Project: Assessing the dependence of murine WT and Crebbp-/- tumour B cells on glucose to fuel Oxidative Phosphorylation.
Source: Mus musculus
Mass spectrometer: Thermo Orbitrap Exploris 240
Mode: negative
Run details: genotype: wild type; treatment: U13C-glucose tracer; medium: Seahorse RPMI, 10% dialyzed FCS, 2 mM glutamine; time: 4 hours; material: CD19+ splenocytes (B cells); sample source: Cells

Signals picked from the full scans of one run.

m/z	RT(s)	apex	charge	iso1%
116.929	332	3.3e5	-	-
344.063	332	3.2e4	-	-
297.917	332	3.1e4	-	-
632.256	333	1.5e5	-	-
183.082	334	1.6e5	-	-
378.146	334	9.6e4	-	-
313.931	334	5.4e4	-	-
654.239	334	4.0e4	-	-
243.062	335	3.7e4	-	-
288.058	336	7.7e4	-	-
122.968	336	5.1e4	-	-
358.142	336	5.1e4	-	-
284.024	336	3.2e4	-	-
343.063	336	3.7e5	-	-
94.982	336	5.4e4	-	-
217.108	336	3.8e4	-	-
421.168	339	1.6e5	-	-
421.041	339	3.6e4	-	-
193.051	339	3.6e4	-	-
136.991	340	1.0e5	-	-
165.058	341	1.2e5	-	-
312.972	341	6.2e4	-	-
128.010	341	3.9e4	-	-
356.101	341	3.9e4	-	-
139.007	342	3.6e5	-	-
173.958	343	1.3e5	-	-
527.133	343	5.1e4	-	-
272.883	344	2.6e5	-	-
195.906	344	1.5e5	-	-
79.957	344	9.8e4	-	-
380.186	344	8.0e4	-	-
292.891	344	4.0e4	-	-
191.035	344	4.0e4	-	-
335.210	345	1.0e5	-	-
116.072	345	9.8e4	-	-
298.087	346	2.1e5	-	-
254.015	346	1.4e5	-	-
235.954	346	1.1e5	-	-
118.051	346	5.7e4	-	-
355.098	347	3.0e5	-	-
